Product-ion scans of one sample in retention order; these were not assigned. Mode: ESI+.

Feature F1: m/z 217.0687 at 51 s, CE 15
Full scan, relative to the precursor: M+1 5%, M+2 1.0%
                      M/Z    Relative intensity [%]
===================================================
                   54.985                        57
                   60.956                        28
                   89.951                        42
                   98.962                        42
                  106.999                        75
                  109.040                        31
                  112.897                        46
                  118.962                        40
                  127.007                        49
                  127.083                        58
                  129.059                        43
                  133.141                        46
                  152.138                        37
                  159.873                        28
                  164.042                        31
                  165.071                        35
                  166.073                        42
                  170.934                        60
                  172.877                        37
                  184.984                        51
                  189.807                       100
                  191.087                        32
                  193.813                        40
                  194.992                        48
                  195.034                        60
                  204.192                        40
                  204.772                        66
                  212.822                        46

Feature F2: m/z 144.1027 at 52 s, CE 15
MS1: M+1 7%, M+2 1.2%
                      M/Z    Relative intensity [%]
===================================================
                   77.922                        14
                   84.080                        24
                   91.056                       100
                  104.998                        12
                  107.036                        27
                  110.976                        26
                  119.051                        39
                  126.104                        23
                  144.103                        19

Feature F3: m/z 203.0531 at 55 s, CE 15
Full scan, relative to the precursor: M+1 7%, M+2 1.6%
                      M/Z    Relative intensity [%]
===================================================
                   64.033                        42
                   76.000                        21
                   85.027                       100
                  107.089                        19
                  113.939                        14
                  113.990                        15
                  114.916                        62
                  119.915                        16
                  120.050                        39
                  121.942                        23
                  125.160                        47
                  129.077                        19
                  129.094                        19
                  130.856                        18
                  130.926                        15
                  133.054                        15
                  136.038                        23
                  145.951                        19
                  157.013                        18
                  162.961                        39
                  168.197                        23
                  173.211                        16
                  192.841                        18
                  203.054                        26

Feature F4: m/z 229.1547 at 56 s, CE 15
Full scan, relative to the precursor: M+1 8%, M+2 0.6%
                      M/Z    Relative intensity [%]
===================================================
                   56.964                        40
                   84.082                        38
                   98.975                        53
                  111.056                        24
                  111.943                        16
                  125.951                        15
                  126.946                        16
                  127.035                        16
                  127.958                        15
                  130.925                        24
                  132.901                        24
                  134.960                        19
                  134.999                        43
                  142.087                        31
                  146.869                        28
                  150.918                        51
                  157.005                        17
                  158.096                        17
                  174.124                        17
                  175.054                        16
                  182.015                        34
                  198.886                        44
                  229.155                       100

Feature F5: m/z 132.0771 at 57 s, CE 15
                      M/Z    Relative intensity [%]
===================================================
                   53.505                       100
                   62.124                        46
                   90.053                        46

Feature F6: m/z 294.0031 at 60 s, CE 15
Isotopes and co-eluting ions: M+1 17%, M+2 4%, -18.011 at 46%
                      M/Z    Relative intensity [%]
===================================================
                   73.946                        56
                   90.947                        42
                   98.977                        29
                  109.032                        26
                  113.939                        84
                  114.129                        28
                  114.948                        38
                  115.955                        31
                  124.958                        55
                  126.949                       100
                  132.905                        30
                  162.835                        25
                  174.033                        30
                  176.166                        38
                  187.011                        31
                  193.913                        24
                  194.799                        24
                  194.840                        27
                  200.979                        25
                  204.974                        24
                  206.867                        31
                  218.866                        36
                  226.034                        26
                  227.142                        49
                  239.986                        29
                  241.193                        38
                  246.127                        26
                  255.262                        24

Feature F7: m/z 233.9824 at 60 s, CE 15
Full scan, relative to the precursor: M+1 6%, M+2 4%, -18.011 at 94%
                      M/Z    Relative intensity [%]
===================================================
                   72.939                        19
                   98.987                        25
                   99.962                        37
                  107.121                        11
                  113.940                        80
                  114.947                        12
                  116.950                        12
                  127.157                        20
                  127.955                        32
                  130.898                        16
                  130.913                        21
                  131.950                        34
                  132.899                        19
                  132.903                       100
                  132.908                        21
                  133.910                        27
                  136.894                        11
                  139.957                        60
                  149.034                        18
                  149.906                        19
                  150.913                        44
                  150.943                        15
                  159.962                        18
                  161.960                        13
                  168.923                        14
                  175.919                        13
                  189.840                        11
                  193.099                        14

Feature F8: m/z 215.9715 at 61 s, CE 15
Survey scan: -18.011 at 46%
                      M/Z    Relative intensity [%]
===================================================
                   82.958                        40
                   89.939                        24
                   94.903                        39
                  112.025                        31
                  112.991                        27
                  113.939                       100
                  128.001                        32
                  133.931                        69
                  143.167                        27
                  155.858                        26
                  156.105                        51
                  158.840                        23
                  171.113                        20
                  198.148                        73
                  203.140                        62

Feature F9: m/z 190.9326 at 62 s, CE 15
                      M/Z    Relative intensity [%]
===================================================
                  105.068                        19
                  107.905                        41
                  108.135                        37
                  118.071                        21
                  131.931                        19
                  132.904                       100
                  134.893                        26
                  150.919                        49
                  152.911                        22
                  152.950                        30
                  156.886                        26
                  161.900                        26

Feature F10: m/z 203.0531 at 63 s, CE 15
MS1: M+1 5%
                      M/Z    Relative intensity [%]
===================================================
                   67.961                       100
                   69.025                        27
                   69.948                        31
                   85.029                        49
                   92.906                        60
                  100.090                        67
                  100.931                        37
                  115.086                        29
                  127.055                        40
                  127.827                        29
                  130.064                        96
                  132.172                        40
                  133.080                        31
                  140.039                        52
                  146.921                        50
                  147.911                        29
                  161.822                        44
                  164.181                        35
                  165.922                        27
                  167.212                        33
                  171.129                        44
                  171.172                        44
                  171.186                        31
                  172.187                        29
                  179.121                        63
                  182.914                        37
                  192.998                        69
                  200.199                        81

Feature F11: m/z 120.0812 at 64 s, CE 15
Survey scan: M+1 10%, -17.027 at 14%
                      M/Z    Relative intensity [%]
===================================================
                   88.677                        49
                  120.079                       100

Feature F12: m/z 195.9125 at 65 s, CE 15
                      M/Z    Relative intensity [%]
===================================================
                   72.939                        23
                  110.976                        27
                  120.954                       100
                  131.950                        52
                  137.071                        22
                  138.952                        26
                  138.961                        49
                  152.032                        35
                  172.913                        22
                  174.973                        39

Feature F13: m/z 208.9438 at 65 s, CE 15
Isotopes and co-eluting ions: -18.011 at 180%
                      M/Z    Relative intensity [%]
===================================================
                   73.939                         8
                   84.073                        15
                   96.960                        15
                  122.973                         7
                  123.985                         8
                  124.009                         7
                  126.950                        10
                  129.905                         8
                  131.929                        15
                  132.905                       100
                  132.936                        13
                  138.968                        13
                  149.905                        34
                  149.910                        13
                  150.184                        10
                  150.903                        10
                  150.916                        22
                  151.041                        25
                  151.904                        13
                  154.946                        11
                  166.070                        14
                  167.918                        23
                  168.925                         7
                  169.911                        13
                  185.929                         7
                  190.935                         9
                  192.103                        12

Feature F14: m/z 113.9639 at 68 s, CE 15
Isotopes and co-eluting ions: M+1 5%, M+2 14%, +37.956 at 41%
                      M/Z    Relative intensity [%]
===================================================
                   76.326                       100

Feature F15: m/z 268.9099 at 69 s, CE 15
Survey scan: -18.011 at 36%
                      M/Z    Relative intensity [%]
===================================================
                   70.067                        24
                   72.937                        17
                   93.059                        17
                  113.971                        32
                  113.985                        19
                  116.942                        22
                  118.064                        20
                  125.049                        17
                  132.905                       100
                  133.900                        43
                  134.922                        20
                  135.907                        16
                  138.976                        21
                  149.908                        27
                  150.914                        51
                  151.925                        19
                  152.901                        24
                  154.078                        20
                  163.910                        60
                  168.924                        41
                  168.995                        31
                  169.934                        20
                  178.912                        19
                  191.944                        29
                  192.873                        46
                  210.880                        54
                  221.804                        29
                  228.895                        26

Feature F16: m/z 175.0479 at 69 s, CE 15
                      M/Z    Relative intensity [%]
===================================================
                   91.056                        54
                  116.931                        51
                  116.970                        51
                  117.071                        53
                  118.922                        54
                  120.941                        75
                  136.021                       100
                  136.027                        48
                  137.042                        89
                  162.079                        68
                  164.037                        54

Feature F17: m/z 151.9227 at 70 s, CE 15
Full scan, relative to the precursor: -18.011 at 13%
                      M/Z    Relative intensity [%]
===================================================
                   56.964                        51
                   72.938                       100
                  113.965                        43
                  131.974                        41

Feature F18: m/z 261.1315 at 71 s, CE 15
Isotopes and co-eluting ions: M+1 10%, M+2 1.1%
                      M/Z    Relative intensity [%]
===================================================
                   68.898                        33
                   68.967                        26
                   98.972                        38
                  109.041                        44
                  109.896                        26
                  119.063                        25
                  123.066                        26
                  127.991                        33
                  127.996                        34
                  131.168                        33
                  138.979                        23
                  140.959                        23
                  143.888                        47
                  146.918                        29
                  150.168                        30
                  150.863                        26
                  151.924                        47
                  157.967                        23
                  164.039                        31
                  164.906                        28
                  175.894                        58
                  176.011                        43
                  191.812                        29
                  195.877                        43
                  204.874                        32
                  222.897                        26
                  237.269                        71
                  261.134                       100

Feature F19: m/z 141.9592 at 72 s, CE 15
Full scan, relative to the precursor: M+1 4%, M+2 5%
                      M/Z    Relative intensity [%]
===================================================
                   89.038                        35
                   91.053                        37
                  100.958                        29
                  117.056                        29
                  118.065                       100
                  122.022                        75
                  138.056                        33

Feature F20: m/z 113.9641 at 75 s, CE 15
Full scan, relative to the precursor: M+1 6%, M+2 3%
                      M/Z    Relative intensity [%]
===================================================
                   55.958                        72
                   58.917                        60
                   62.915                        61
                   83.093                       100

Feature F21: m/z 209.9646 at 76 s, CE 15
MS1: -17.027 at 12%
                      M/Z    Relative intensity [%]
===================================================
                  107.912                        12
                  131.074                         7
                  132.904                       100
                  133.030                         9
                  133.901                         7
                  134.907                         7
                  149.911                         6
                  150.911                         7
                  150.916                        46
                  152.098                        13
                  165.068                        16
                  168.926                        14
                  170.002                         9
                  171.924                         6
                  177.923                        14
                  192.870                         7
                  194.083                        15

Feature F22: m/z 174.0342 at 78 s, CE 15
                      M/Z    Relative intensity [%]
===================================================
                   72.935                        46
                   72.939                        38
                   98.962                        28
                  131.985                        46
                  138.950                       100

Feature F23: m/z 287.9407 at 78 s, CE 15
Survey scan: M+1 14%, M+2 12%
                      M/Z    Relative intensity [%]
===================================================
                   84.960                        23
                  113.977                        63
                  127.940                        22
                  132.902                        55
                  133.910                        25
                  144.866                        23
                  145.908                        27
                  149.907                        76
                  149.925                        23
                  150.915                       100
                  169.088                        23
                  176.927                        36
                  176.936                        26
                  177.027                        21
                  180.870                        24
                  185.931                        21
                  189.885                        23
                  203.899                        22
                  209.873                        33
                  211.880                        51
                  217.855                        29
                  219.801                        23
                  228.895                        30
                  239.862                        22
                  245.897                        28
                  248.860                        29
                  250.900                        56
                  255.877                        21

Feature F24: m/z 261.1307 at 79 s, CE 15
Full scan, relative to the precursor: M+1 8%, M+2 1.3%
                      M/Z    Relative intensity [%]
===================================================
                   59.049                         7
                   62.005                         8
                   95.967                         4
                   97.969                         7
                  105.035                        12
                  120.907                         5
                  122.951                         5
                  127.992                        10
                  132.906                         5
                  144.994                        13
                  150.918                         5
                  160.989                         5
                  164.057                         5
                  175.048                         7
                  183.946                         7
                  184.102                        10
                  195.984                         6
                  200.973                         5
                  201.095                         6
                  202.873                         5
                  204.223                         5
                  228.995                        12
                  231.036                         6
                  240.030                         7
                  241.911                         8
                  245.753                         5
                  248.212                        14
                  261.130                       100

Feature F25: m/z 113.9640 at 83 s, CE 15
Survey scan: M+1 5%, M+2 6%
                      M/Z    Relative intensity [%]
===================================================
                   50.967                        66
                   58.888                        69
                   71.940                       100
                   72.934                        59
                  102.105                        47
                  103.997                       100

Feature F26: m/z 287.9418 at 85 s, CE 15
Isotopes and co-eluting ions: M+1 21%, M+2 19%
                      M/Z    Relative intensity [%]
===================================================
                   72.937                        14
                  129.906                        14
                  130.873                        14
                  131.978                        14
                  132.906                       100
                  134.913                        13
                  142.875                        17
                  149.906                        54
                  150.917                        23
                  152.892                        14
                  168.923                        14
                  173.942                        25
                  185.933                        18
                  187.886                        21
                  194.911                        14
                  195.939                        19
                  204.856                        17
                  209.872                        50
                  209.877                        35
                  210.971                        14
                  218.866                        24
                  224.882                        16
                  228.884                        20
                  240.751                        31
                  244.825                        24
                  251.900                        15
                  258.713                        25
                  262.842                        17

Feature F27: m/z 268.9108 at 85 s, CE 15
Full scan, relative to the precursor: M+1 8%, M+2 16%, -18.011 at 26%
                      M/Z    Relative intensity [%]
===================================================
                   96.960                         6
                  110.974                        14
                  115.929                        10
                  116.910                         7
                  120.974                         6
                  129.067                         7
                  131.987                         6
                  132.904                        52
                  133.903                         6
                  133.910                         6
                  134.914                        11
                  149.908                        14
                  150.915                       100
                  151.917                        11
                  168.928                        25
                  170.914                         6
                  174.913                        12
                  184.860                         7
                  191.952                        13
                  192.872                        43
                  194.937                        12
                  194.943                         6
                  207.914                         6
                  210.882                        56
                  211.882                        22
                  215.982                        10
                  226.915                        12
                  228.888                         7

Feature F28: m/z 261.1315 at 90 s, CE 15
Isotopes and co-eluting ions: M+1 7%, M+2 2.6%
                      M/Z    Relative intensity [%]
===================================================
                   84.961                        37
                   89.042                        33
                  101.013                        46
                  102.034                        81
                  113.911                        60
                  116.909                        42
                  122.951                        55
                  127.095                        47
                  127.994                        48
                  131.960                       100
                  132.906                        95
                  133.837                        33
                  133.913                        35
                  140.963                        84
                  141.956                        40
                  143.859                        67
                  153.916                        35
                  157.900                        63
                  167.879                        40
                  167.916                        51
                  172.864                        40
                  174.896                        33
                  179.908                        63
                  186.886                        47
                  186.901                        35
                  203.881                        37
                  209.871                        65

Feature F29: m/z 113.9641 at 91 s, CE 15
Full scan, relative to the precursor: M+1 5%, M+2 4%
                      M/Z    Relative intensity [%]
===================================================
                   53.901                       100
                   81.914                        38
                   95.089                        81
                   97.080                        42
                  105.020                        30
                  108.986                        98

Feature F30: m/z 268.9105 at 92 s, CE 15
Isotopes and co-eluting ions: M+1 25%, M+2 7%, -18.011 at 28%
                      M/Z    Relative intensity [%]
===================================================
                   83.932                        14
                   98.134                        17
                  112.899                        11
                  114.061                        22
                  117.008                        18
                  132.904                       100
                  132.928                        13
                  133.913                        13
                  137.965                        22
                  149.909                        19
                  150.914                        58
                  150.919                        39
                  153.005                        15
                  168.921                        17
                  168.926                        68
                  172.861                        12
                  179.908                        13
                  192.873                        40
                  194.865                        11
                  207.977                        13
                  210.877                        63
                  210.882                        64
                  212.881                        26
                  212.886                        13
                  213.014                        16
                  228.889                        21
                  228.899                        23
                  238.985                        17

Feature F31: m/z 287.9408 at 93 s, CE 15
                      M/Z    Relative intensity [%]
===================================================
                   83.061                        15
                   85.013                        21
                   97.983                         9
                  111.981                         9
                  113.975                        17
                  130.980                        32
                  131.986                        12
                  132.906                        56
                  133.911                        10
                  149.906                        20
                  150.915                        57
                  167.919                        11
                  169.845                         9
                  180.872                         9
                  187.884                         9
                  189.869                        10
                  191.937                        17
                  192.871                        11
                  205.895                        14
                  209.868                        20
                  209.874                       100
                  210.885                        30
                  211.874                         9
                  212.919                        11
                  227.885                        25
                  230.890                        22
                  243.024                        13
                  253.900                        20

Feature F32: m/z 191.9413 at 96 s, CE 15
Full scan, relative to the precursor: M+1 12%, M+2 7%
                      M/Z    Relative intensity [%]
===================================================
                   79.056                        30
                   92.058                        25
                  107.047                        38
                  114.955                        29
                  130.064                        45
                  132.906                       100
                  133.067                        53
                  134.094                        25
                  134.890                        44
                  135.043                        45
                  142.024                        45
                  146.096                        49
                  150.913                        54
                  150.918                        58
                  151.069                        45
                  152.065                        36
                  168.924                        19
                  168.928                        47
                  169.029                        27
                  174.185                        30

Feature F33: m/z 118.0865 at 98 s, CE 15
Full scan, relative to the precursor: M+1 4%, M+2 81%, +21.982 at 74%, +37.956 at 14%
                      M/Z    Relative intensity [%]
===================================================
                  116.966                       100
                  118.068                        41

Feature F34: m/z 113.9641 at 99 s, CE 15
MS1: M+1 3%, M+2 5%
                      M/Z    Relative intensity [%]
===================================================
                   85.881                        49
                   87.863                       100
                  102.859                        40
                  104.882                        66
                  106.052                        63
                  112.083                        43

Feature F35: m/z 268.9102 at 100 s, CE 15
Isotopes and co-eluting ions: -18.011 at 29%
                      M/Z    Relative intensity [%]
===================================================
                  113.977                        14
                  127.977                        14
                  131.983                        18
                  132.905                        62
                  133.904                        40
                  133.913                        39
                  134.900                        16
                  150.915                        64
                  151.922                        17
                  152.906                        22
                  161.902                        24
                  168.112                        14
                  168.927                        31
                  174.924                        18
                  182.929                        31
                  184.857                        20
                  185.928                        17
                  192.871                        56
                  192.882                        16
                  194.874                        28
                  209.168                        21
                  210.882                       100
                  212.862                        18
                  212.871                        16
                  223.883                        21
                  228.891                        25
                  230.880                        16
                  256.822                        17

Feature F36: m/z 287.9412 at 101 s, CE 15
                      M/Z    Relative intensity [%]
===================================================
                   72.939                        13
                  111.896                        23
                  112.995                        15
                  130.069                        19
                  130.908                        16
                  132.904                        12
                  132.908                        14
                  151.908                        12
                  151.919                        15
                  156.889                        15
                  164.205                        27
                  172.865                        13
                  175.937                        15
                  191.940                        32
                  192.871                        33
                  204.852                        16
                  209.854                        13
                  209.874                       100
                  210.875                        25
                  212.872                        23
                  214.834                        18
                  214.859                        19
                  215.901                        13
                  230.833                        18
                  230.880                        16
                  232.827                        14
                  266.905                        36
                  284.886                        13

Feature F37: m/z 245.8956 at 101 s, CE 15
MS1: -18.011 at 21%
                      M/Z    Relative intensity [%]
===================================================
                   91.058                        38
                  129.910                        47
                  132.905                        76
                  142.033                        40
                  143.867                        43
                  148.907                        43
                  149.922                        62
                  150.913                       100
                  163.922                        36
                  167.920                        38
                  180.922                        95
                  208.918                        52
                  208.945                        69
                  216.946                        45
                  228.092                        57

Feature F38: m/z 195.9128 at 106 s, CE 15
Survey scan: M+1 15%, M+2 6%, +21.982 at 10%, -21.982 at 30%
                      M/Z    Relative intensity [%]
===================================================
                   83.972                        39
                  108.053                        61
                  113.938                        47
                  113.967                        75
                  114.987                        58
                  135.041                        64
                  136.048                        53
                  137.052                       100
                  139.863                        58
                  139.956                        78
                  140.897                        42
                  156.962                        75
                  156.976                        50

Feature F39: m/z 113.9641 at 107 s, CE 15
                      M/Z    Relative intensity [%]
===================================================
                   59.949                        53
                   70.012                        58
                   77.072                        43
                   94.014                        97
                  103.928                        39
                  113.962                       100

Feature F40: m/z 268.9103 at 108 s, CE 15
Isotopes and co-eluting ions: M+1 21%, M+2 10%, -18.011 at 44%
                      M/Z    Relative intensity [%]
===================================================
                   72.937                        24
                   97.962                        26
                  112.967                        27
                  125.923                        25
                  130.910                        48
                  132.901                        33
                  132.906                        48
                  133.910                        44
                  140.122                        26
                  140.825                        56
                  143.054                        27
                  149.908                        29
                  150.914                       100
                  151.914                        32
                  151.918                        26
                  174.159                        31
                  186.886                        27
                  187.190                        31
                  190.896                        38
                  204.999                        33
                  207.025                        31
                  208.969                        85
                  209.005                        46
                  210.882                        77
                  230.889                        52
                  230.896                        26
                  244.217                        37
                  246.899                        24

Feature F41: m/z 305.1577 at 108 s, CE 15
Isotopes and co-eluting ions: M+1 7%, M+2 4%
                      M/Z    Relative intensity [%]
===================================================
                  111.076                        18
                  132.903                         7
                  160.133                         6
                  167.092                        11
                  180.885                         8
                  207.880                        47
                  207.891                         9
                  208.879                         9
                  209.875                       100
                  209.995                         6
                  210.860                         6
                  210.875                        23
                  211.875                        14
                  212.879                         7
                  214.871                        10
                  225.887                        12
                  227.887                        95
                  228.841                         6
                  228.895                         7
                  230.883                        12
                  245.897                         7
                  248.907                        13
                  250.895                         7
                  262.144                         9
                  266.911                        12
                  285.939                         8
                  301.811                         8
                  305.158                        86

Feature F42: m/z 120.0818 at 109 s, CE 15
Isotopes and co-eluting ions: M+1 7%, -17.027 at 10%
                      M/Z    Relative intensity [%]
===================================================
                   77.040                        34
                   93.324                        26
                   95.050                        45
                  109.987                       100

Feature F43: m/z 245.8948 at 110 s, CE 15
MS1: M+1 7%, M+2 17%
                      M/Z    Relative intensity [%]
===================================================
                  101.056                        44
                  102.054                       100
                  113.960                        45
                  113.965                        37
                  114.039                        78
                  129.897                        69
                  148.920                        72
                  149.906                        56
                  155.860                        44
                  156.061                        66
                  167.915                        62
                  172.866                        97
                  176.033                        62
                  182.937                        62
                  184.099                        50
                  190.934                        75
                  203.830                        81
                  209.877                        62

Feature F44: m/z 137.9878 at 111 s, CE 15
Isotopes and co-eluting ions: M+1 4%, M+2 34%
                      M/Z    Relative intensity [%]
===================================================
                   96.963                       100
                   98.961                        53

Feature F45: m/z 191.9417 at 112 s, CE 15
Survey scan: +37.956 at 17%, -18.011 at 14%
                      M/Z    Relative intensity [%]
===================================================
                   67.935                        25
                  107.049                        44
                  114.962                        37
                  116.933                        35
                  132.903                       100
                  133.902                        20
                  134.902                        42
                  135.040                        25
                  135.046                        30
                  135.899                        33
                  136.047                        19
                  149.113                        43
                  150.918                        81
                  152.907                        18
                  182.169                        17

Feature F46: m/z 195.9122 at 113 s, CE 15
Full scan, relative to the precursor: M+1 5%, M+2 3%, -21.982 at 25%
                      M/Z    Relative intensity [%]
===================================================
                   72.938                        70
                   73.082                        33
                  111.985                        56
                  113.967                        33
                  114.982                        88
                  118.923                        93
                  120.954                        74
                  125.984                        74
                  126.943                       100
                  127.991                        42
                  131.128                        74
                  145.104                        42
                  155.996                        44
                  170.062                        42
                  171.104                        39

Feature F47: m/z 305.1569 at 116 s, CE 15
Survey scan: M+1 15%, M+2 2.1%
                      M/Z    Relative intensity [%]
===================================================
                  104.987                         1
                  176.034                         1
                  192.875                         1
                  209.872                         2
                  209.877                         1
                  225.891                         1
                  229.896                         1
                  305.157                       100

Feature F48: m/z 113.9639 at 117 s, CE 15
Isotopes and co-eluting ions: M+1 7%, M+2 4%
                      M/Z    Relative intensity [%]
===================================================
                   59.185                       100
                   72.938                        62
                   90.282                        66

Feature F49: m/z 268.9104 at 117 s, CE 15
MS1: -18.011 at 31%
                      M/Z    Relative intensity [%]
===================================================
                   84.080                        22
                   96.965                        41
                  104.950                        19
                  114.877                        26
                  114.931                        21
                  114.957                        21
                  119.161                        16
                  132.898                        27
                  132.907                        35
                  137.083                        23
                  149.908                        80
                  149.925                        18
                  150.905                        21
                  150.915                       100
                  151.901                        32
                  151.917                        30
                  168.925                        15
                  171.857                        20
                  175.071                        24
                  185.049                        17
                  192.872                        80
                  195.091                        29
                  199.130                        16
                  207.074                        17
                  208.903                        53
                  210.881                        71
                  223.978                        21
                  235.095                        27

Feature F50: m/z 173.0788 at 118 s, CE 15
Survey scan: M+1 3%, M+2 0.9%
                      M/Z    Relative intensity [%]
===================================================
                   92.048                        50
                  100.934                       100
                  107.033                        36
                  117.071                        42
                  120.953                        57
                  134.073                        62
                  138.936                        79
                  143.075                        36
                  159.092                        76
                  170.173                        98

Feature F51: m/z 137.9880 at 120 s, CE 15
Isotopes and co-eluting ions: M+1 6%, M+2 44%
                      M/Z    Relative intensity [%]
===================================================
                   96.080                        89
                   96.962                        86
                   98.962                       100
                  108.077                        64

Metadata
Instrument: Waters SYNAPT G2-S
